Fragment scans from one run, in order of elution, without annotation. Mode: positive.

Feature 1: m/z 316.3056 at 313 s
105.0323:22 105.0769:4 106.0870:5 123.0398:5 129.0866:5 149.0582:100 150.0611:34 164.0731:5 165.1597:6 166.1295:5 171.1043:5 177.0216:6 177.0864:12 217.1884:5 219.2090:5 220.1017:6 224.9149:5 235.0723:5 238.0691:5 245.2236:10 265.1588:5 269.1624:6 279.2283:8 280.2257:4 281.2131:5 295.6874:8 314.2430:5 314.2886:5

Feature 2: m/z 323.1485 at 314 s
103.0525:11 105.0663:10 107.0496:13 109.0969:6 115.0515:17 116.0605:7 128.0617:7 130.0711:6 133.0625:17 136.0889:6 139.9804:6 147.0730:9 151.0742:9 175.0827:7 176.0817:24 177.0878:8 184.0820:6 185.0931:11 195.0716:6 206.0658:6 221.1176:7 224.0838:7 235.0693:6 237.1459:6 241.0880:6 241.1219:8 243.1017:10 269.1233:7 281.1138:7 286.1858:7 295.1337:6 310.1436:7 321.1085:100 321.1603:9 321.2022:13 321.2351:10

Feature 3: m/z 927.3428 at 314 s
111.0418:17 117.0672:17 119.0818:22 128.0609:17 141.0569:18 143.0830:28 144.0913:17 153.0887:33 165.0653:17 177.0834:21 199.1094:21 205.1023:21 263.1764:20 305.1837:20 306.1949:18 365.2065:33 417.1822:24 447.2114:36 523.2764:18 529.0865:22 531.3159:25 533.3358:18 546.9465:18 567.2493:37 627.2708:30 628.2751:19 678.9873:19 747.3168:21 790.9969:22 847.3834:18 923.0091:100 923.4227:18 924.0249:76 925.0253:20 925.4070:20 925.5093:24

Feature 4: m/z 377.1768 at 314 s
82.8934:6 91.0493:6 101.0607:10 105.0325:60 107.0887:6 111.0493:9 129.0521:13 139.0129:9 141.0220:9 141.0692:7 151.0958:7 153.0813:6 171.1173:9 175.1064:8 177.0888:100 178.0947:27 179.0883:7 183.0996:6 184.1036:7 191.1767:10 196.0919:7 201.1093:28 205.0738:6 209.1913:8 210.1586:7 226.0852:7 244.1383:7 255.1554:11 256.1575:7 267.1537:8 277.2165:7 297.1628:6 339.2405:6 357.1880:8 359.2029:14 375.1897:10

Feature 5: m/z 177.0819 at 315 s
105.0321:100 106.0335:10 106.9900:6 115.9791:5 123.0405:16 124.0456:7 129.0257:7 149.0616:5 152.0769:4 158.0072:6 158.9542:4

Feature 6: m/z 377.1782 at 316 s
95.0850:21 105.0310:94 106.0379:18 111.0420:21 111.0796:19 113.1299:20 129.0686:19 141.0008:18 151.0929:16 160.0389:20 169.0819:17 177.0900:100 178.0938:16 184.1010:27 185.0085:18 186.0131:21 195.0273:22 201.1093:56 221.1501:20 226.0840:36 236.1039:22 241.1035:19 250.0826:18 251.1653:18 255.1573:33 266.1019:21 279.2361:19 283.1434:19 305.2403:17 329.6673:20 334.1405:18 337.1054:25 338.1027:21 357.1843:18 357.2376:15 373.2207:20

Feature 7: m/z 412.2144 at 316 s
105.0320:13 177.0893:100 178.0914:11 201.1091:11 273.1664:16 377.1943:7

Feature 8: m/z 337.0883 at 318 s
97.0624:4 108.0930:6 118.0934:6 128.0609:4 128.0879:5 151.0807:5 151.1125:4 181.1536:5 189.1253:5 193.1024:5 213.9891:5 227.0580:5 235.1761:5 241.1961:4 249.1152:6 258.0237:4 261.1051:4 261.1501:4 263.0878:4 291.1989:4 294.2476:5 301.2312:5 305.1639:5 308.0534:4 321.2067:4 327.1992:5 335.1699:4 335.2170:100

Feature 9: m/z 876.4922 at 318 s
105.0675:70 122.0683:30 125.0950:36 131.0874:32 147.0810:30 154.9962:30 161.1046:30 162.1308:36 182.0699:32 199.1105:30 203.1084:36 205.1081:42 214.1229:30 233.1348:30 251.0614:33 288.0995:32 297.0602:33 306.0433:32 310.1892:33 321.2495:39 336.1789:33 353.0108:36 529.3307:33 547.3560:32 554.5988:41 562.2955:33 587.2795:32 649.3686:32 665.0258:33 672.7128:32 675.3608:39 705.2698:32 709.2406:35 713.4084:32 748.3158:33 859.4896:100

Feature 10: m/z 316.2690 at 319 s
105.0321:30 106.0843:16 109.1000:4 137.0928:4 149.0581:100 150.0612:11 153.0716:5 169.0845:6 175.0120:4 177.0898:5 178.0934:4 187.1565:4 193.9958:4 203.0914:4 223.1742:6 255.2269:43 256.2301:7 257.0825:4 270.1158:4 281.0498:5 282.2844:4 298.3054:4

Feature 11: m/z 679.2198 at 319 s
244.1943:4 279.1631:4 316.3331:4 337.1030:55 338.1080:10 365.1331:100 365.2159:4 366.1339:28 367.1437:8

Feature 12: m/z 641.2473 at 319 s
128.0587:50 129.0695:100 130.0734:62 131.0844:62 144.0876:57 147.1120:50 155.1051:60 165.0935:55 168.1012:52 209.1195:50 227.1219:55 233.0741:52 245.1366:52 253.1164:55 266.1539:57 284.0911:55 325.1921:50 327.1921:50 337.1047:100 353.2051:52 365.1415:55 367.2035:50 382.1149:55 389.0483:55 451.2254:64 465.2986:60 510.1168:52 567.3078:52 581.2484:81 606.4258:55 618.3469:52 621.3792:64 626.4018:55 634.8745:57 637.7682:67 639.3335:60

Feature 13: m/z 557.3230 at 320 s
97.0957:7 101.0574:7 105.0672:11 120.0829:7 122.0680:7 127.0953:8 133.0906:8 133.9705:8 137.0625:7 143.1074:11 146.0934:7 171.0992:12 189.1098:10 200.1498:7 205.1223:7 212.1405:7 221.1469:8 261.1064:15 314.2678:7 326.3367:8 333.1673:7 341.1438:7 345.0954:8 346.1044:7 369.2178:7 393.1728:7 441.2034:12 467.3176:8 469.1245:8 496.7964:11 537.2305:7 537.3463:8 541.3165:8 548.8336:11 551.8190:8 555.2772:100

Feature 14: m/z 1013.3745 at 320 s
95.0457:52 115.0518:55 122.0693:52 127.0706:55 153.0888:52 157.1015:52 163.1171:59 182.0994:52 183.1150:57 187.1156:55 196.1209:52 197.1264:52 211.1071:64 217.1211:86 220.1158:57 222.1388:57 238.1275:52 245.1267:52 248.1484:55 250.1424:52 265.1590:52 391.2256:91 413.2065:59 439.2110:59 473.2237:55 476.2609:59 588.3494:59 624.3632:52 653.2855:100 699.0478:57 713.3033:52 768.6127:59 773.3223:52 833.3525:57 876.2832:61 1009.4508:64

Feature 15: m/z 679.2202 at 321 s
337.1017:52 338.1060:16 365.1327:100 366.1360:20 367.1376:8

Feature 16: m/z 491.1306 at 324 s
105.0314:11 106.0346:5 149.0578:20 150.0642:7 179.0030:6 185.1139:6 189.1226:5 202.1970:5 215.0208:10 250.1266:5 253.0372:5 267.0544:10 268.0476:5 274.1893:5 277.1701:5 285.0634:12 288.1365:5 312.2549:5 327.1057:5 333.6754:5 334.0941:100 335.0958:25 336.0909:11 346.0673:8 349.1996:5 371.0817:10 372.0800:7 389.0907:5 393.1805:5 397.1089:5 399.0606:5 418.2057:5 475.1046:23 476.1111:5 488.7375:5 489.3181:11

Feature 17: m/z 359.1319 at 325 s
105.0321:49 106.0352:5 149.0574:100 150.0612:9 163.0728:81 164.0778:11

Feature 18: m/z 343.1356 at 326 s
97.0624:5 105.0322:73 106.0348:11 110.0614:5 140.1051:5 149.0592:23 162.0928:4 163.0434:5 163.0731:100 164.0781:12 166.0835:4 172.0940:5 206.0629:4 238.2502:4 257.1844:5 277.2032:4 280.2503:8 281.2430:5 285.0300:7 291.2225:4 300.1038:5 300.2657:4 310.1155:6 322.6763:5 323.2230:4 343.1323:5

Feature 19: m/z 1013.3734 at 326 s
95.0466:73 145.1036:68 147.0778:55 167.0842:71 183.1216:66 193.0913:61 202.1263:48 207.1174:55 219.1127:95 222.1713:50 226.0763:48 247.1484:70 263.1555:54 267.1657:66 277.1602:59 331.1987:66 375.2321:46 391.2277:64 402.0768:48 413.2076:46 533.2463:59 593.2673:46 594.2671:48 693.2930:50 713.3102:89 714.3179:73 754.5174:46 768.3975:50 773.3356:95 774.3387:59 833.3448:100 893.3564:50 1009.4655:82 1010.4542:54 1010.5004:63 1011.4164:61

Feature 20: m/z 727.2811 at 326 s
105.0657:20 107.0826:36 119.0780:23 129.0689:28 130.0683:16 131.0824:23 141.0678:23 143.0705:20 146.1078:16 148.1044:16 149.0956:15 159.1197:28 169.1003:16 182.1074:29 197.1333:28 210.1067:16 212.1607:17 225.1636:100 253.1227:18 285.1803:16 337.0988:34 339.1856:15 346.2079:27 367.1783:26 405.2164:21 411.2296:75 427.2064:21 434.0724:23 487.2220:16 491.0390:16 515.1853:17 647.3142:19 667.2993:16 723.3784:22 725.3010:16 725.4380:22

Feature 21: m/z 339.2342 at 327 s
337.1029:100

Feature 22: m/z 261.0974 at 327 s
99.0766:47 105.0290:47 109.0626:49 121.0981:42 126.0989:51 127.1042:42 149.1320:47 158.0956:51 161.1323:49 165.1343:44 173.1075:44 177.0825:64 185.1004:49 189.1089:100 189.1609:47 207.1298:47 207.1717:42 209.1453:49 211.0588:47 220.1431:47 225.1796:51 236.0061:42 242.1914:42 245.2259:40 249.0367:44 259.0947:42 259.1227:47

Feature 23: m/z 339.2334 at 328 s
337.1023:100

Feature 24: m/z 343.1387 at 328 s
105.0312:38 163.0737:100 164.0779:12

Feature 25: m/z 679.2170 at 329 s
263.2316:4 337.1018:56 338.1038:6 355.2862:5 365.1331:100 366.1364:22

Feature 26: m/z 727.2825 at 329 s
105.0331:34 109.0979:48 117.0689:57 129.0692:34 131.0822:29 133.0860:35 133.1021:34 135.0783:53 136.0797:34 154.0743:29 155.0821:36 156.0972:29 166.1373:35 183.1123:31 205.1214:29 209.1568:30 219.1119:36 225.0224:34 225.1623:55 261.0602:29 277.1049:30 285.1778:29 286.1914:30 287.1241:30 337.1070:100 338.1089:44 357.1994:30 365.1490:35 409.2044:29 410.2749:29 417.2267:32 419.2149:31 483.2066:30 563.8137:34 603.3941:30 723.3999:43

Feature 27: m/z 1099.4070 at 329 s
95.0477:47 107.0846:38 117.0672:52 119.0863:41 143.0799:52 187.1102:62 193.0996:48 195.1179:55 199.1060:38 205.0978:56 208.1201:64 217.0977:42 219.1175:45 221.1278:53 267.1278:40 291.1732:37 339.2118:51 357.2217:63 477.2698:68 499.2442:44 619.2954:62 635.3103:47 679.3057:100 739.3329:53 750.2695:38 799.3470:67 800.3550:92 859.3658:97 860.3693:44 919.4090:81 921.4094:55 979.4084:38 1039.4330:60 1041.2438:45 1095.5139:58 1096.4998:41

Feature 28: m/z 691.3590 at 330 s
101.0591:22 107.0847:10 111.0426:52 112.0435:14 122.0671:7 127.0348:7 129.0518:29 138.0980:7 201.1096:57 235.1030:7 241.9966:8 255.1542:12 258.9988:7 272.1685:7 273.1671:100 274.1699:37 275.1728:7 291.1825:11 345.1287:7 377.2338:8 401.2148:95 402.2126:25 473.2732:56 474.2722:15 475.2837:8 537.3345:8 589.9131:7 601.3197:56 602.3214:29 603.3207:8 638.3760:7 667.3453:8 669.2346:21 673.3805:94 674.3787:21 675.3818:10

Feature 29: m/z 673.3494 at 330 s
95.0845:21 101.0554:23 105.0316:23 109.0949:22 111.0434:100 149.0571:71 155.1052:27 163.0736:59 165.0935:23 201.1087:37 225.0941:24 238.1460:26 239.1351:25 242.9439:21 273.1680:77 274.1695:31 285.1745:22 289.1365:22 307.0493:21 311.1109:21 315.1161:35 330.1746:24 332.2028:22 337.1010:41 343.1275:24 343.1527:58 344.1559:25 357.2145:24 360.2081:21 363.1649:21 365.1263:24 404.3206:23 467.3220:22 525.6945:24 528.2595:22 601.3243:43

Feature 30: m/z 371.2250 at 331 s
97.1017:26 98.9698:17 107.0497:13 107.0834:26 111.0797:17 125.0946:55 127.1086:100 135.0788:15 135.1260:14 149.0568:36 153.0893:21 163.0765:17 167.1127:19 171.0994:73 172.1039:27 177.0906:15 179.0832:14 184.0660:26 189.1101:82 199.1387:13 204.1327:16 223.1684:13 227.1238:57 228.1379:14 231.0450:14 237.1500:13 239.1228:15 261.2113:15 280.2406:15 299.2059:15 315.2133:15 354.3009:15 368.2025:15 369.1394:14 369.3097:23 369.3499:23

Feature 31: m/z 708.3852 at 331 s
101.0562:12 105.0291:7 107.0827:7 111.0432:15 121.0610:8 127.0775:8 129.0566:12 149.0521:14 201.1111:24 203.1125:7 227.1211:7 228.1289:7 252.1969:7 255.1609:7 273.1686:30 285.1795:12 300.1903:10 337.1033:11 345.1969:7 365.1347:100 366.1397:39 367.2469:11 401.2118:28 402.2187:12 412.2347:8 473.2731:14 516.1836:8 550.7665:9 601.3231:16 630.3643:7 673.3793:36 674.3805:21 675.3801:9 676.3950:10 691.3922:9 705.3946:12

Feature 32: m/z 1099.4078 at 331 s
91.0542:49 119.0525:32 119.0838:60 143.0822:46 167.0876:33 171.1139:36 179.0902:48 199.1093:39 206.1031:70 207.1119:31 210.1329:41 217.0961:54 217.1359:30 219.1105:37 221.1305:34 231.1133:34 417.2427:54 477.2585:47 598.3049:33 619.2952:70 739.3250:59 799.3495:42 800.3583:30 859.3644:86 860.3804:62 919.3989:53 921.3895:39 957.4432:34 979.4099:46 981.3790:48 1039.4246:35 1040.4275:40 1094.5027:41 1095.5101:100 1096.5135:85 1097.5122:32

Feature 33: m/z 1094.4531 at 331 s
117.0684:59 119.0823:37 145.0997:40 155.0887:27 167.0839:41 169.1010:43 193.0988:76 195.1127:37 199.1078:36 209.1311:56 217.0997:42 217.1271:39 219.1082:42 221.1290:42 235.1418:30 245.1281:56 273.1664:57 299.1728:29 359.1965:46 399.2318:32 417.2410:42 435.2453:34 477.2567:40 499.2410:28 537.2870:27 739.3233:31 740.3177:33 777.3873:29 799.3536:51 859.3723:57 897.4055:28 943.8978:29 957.4362:43 958.4434:30 1017.4625:100 1018.4559:38

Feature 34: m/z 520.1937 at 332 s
99.0430:5 105.0317:27 106.0380:5 107.0909:5 110.0970:5 115.0390:5 149.0572:100 149.1249:5 150.0617:22 162.0828:5 163.0732:17 165.0808:5 182.1049:6 184.0675:11 193.0824:23 194.0913:21 195.1413:5 201.1582:6 222.1280:6 226.1543:5 235.1539:6 265.1074:5 277.1108:5 293.0994:45 294.1039:10 295.1115:6 337.1255:15 338.0956:5 338.1314:9 338.1870:5 346.9151:5 427.3097:6 483.3117:5 498.4928:5 507.5024:10 517.1958:5

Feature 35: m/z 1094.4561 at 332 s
105.0698:78 109.0627:37 117.0681:53 129.0693:71 157.0993:47 159.1148:54 161.0953:37 183.1178:54 187.1185:41 197.1296:50 203.0853:44 204.1026:41 207.1109:63 209.1378:50 219.1139:62 221.1310:56 223.1396:54 231.1102:50 232.1174:54 239.1074:38 247.1380:47 285.1746:43 417.2325:57 477.2621:100 537.2971:51 559.2690:44 657.3220:43 679.3029:68 680.3068:41 717.3278:41 739.3304:50 778.3547:43 799.3519:74 957.4158:49 1017.4484:46 1018.4484:44

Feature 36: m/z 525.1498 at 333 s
127.0752:47 135.0774:45 137.0955:43 150.1049:47 175.1487:41 187.0450:43 199.1105:41 227.1553:100 236.2415:49 247.1704:41 268.1296:47 275.1384:53 282.1575:41 294.1342:47 299.1095:61 306.1929:45 337.0939:51 347.2520:45 375.2362:49 385.2421:47 391.2790:45 435.3032:49 450.7526:49 455.3473:69 471.3349:43 473.3600:80 483.0625:49 489.3610:65 505.3442:45 506.2401:45 507.3695:53 507.9878:84 509.3403:43 510.3414:45 511.3682:47 523.3586:57

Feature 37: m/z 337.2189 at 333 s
141.0693:49 149.0556:40 151.1003:42 179.1815:43 195.1301:51 204.1781:38 212.9231:40 215.1045:47 225.0762:40 233.1803:43 235.0664:36 246.0932:47 250.0890:45 270.0016:45 282.2469:94 299.1635:100 300.0696:40 317.1780:36 318.2065:36 335.1786:53 335.2193:89

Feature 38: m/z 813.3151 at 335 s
92.0559:19 93.0694:19 105.0687:36 111.0754:19 119.0835:46 129.0741:21 135.0740:19 147.1148:25 163.1075:20 166.0727:24 169.1051:20 182.1078:22 183.1122:40 194.1010:23 209.1267:24 251.1781:100 311.1945:44 349.2182:21 392.2350:19 433.2345:19 453.2229:31 496.9692:23 513.2436:31 573.2549:31 574.2719:19 614.5605:25 623.8118:20 634.2883:21 660.7175:19 732.3334:20 733.3431:21 753.3083:25 766.3323:20 809.3934:54 810.3995:25 811.3407:21

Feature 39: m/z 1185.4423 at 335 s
122.0649:33 167.0905:35 181.0974:61 219.1155:43 245.1287:48 257.1366:35 311.1773:34 325.1823:43 383.2340:37 443.2538:79 461.2672:40 505.2812:45 525.2840:33 563.3041:54 564.2886:45 623.3178:49 765.3499:59 766.3378:40 825.3605:40 826.3445:44 885.3807:73 886.3946:39 945.4098:100 962.4092:35 1005.4296:96 1006.4383:95 1065.4418:68 1066.4526:44 1104.4827:34 1125.4813:56 1126.4711:56 1127.4620:35 1181.5094:33 1181.5543:41 1182.5511:35 1183.5634:56

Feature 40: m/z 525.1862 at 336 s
111.1089:46 123.0412:52 125.0994:57 157.0873:54 163.0713:76 177.0878:46 202.9780:61 203.1480:43 211.1397:43 227.1928:43 252.1362:59 267.1049:43 267.1732:46 283.1889:80 305.0863:46 332.6558:48 353.1975:43 392.2902:46 420.2249:43 425.2717:43 445.2985:46 448.2823:48 452.7089:46 468.3022:46 475.3198:43 484.1596:50 487.3452:46 489.3545:100 491.3518:48 493.3194:43 500.2677:48 505.3544:63 505.7344:43 508.4206:46 522.2764:43 523.3163:78

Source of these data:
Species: Homo sapiens
Instrument: maXis
Material: skin swab
Dataset: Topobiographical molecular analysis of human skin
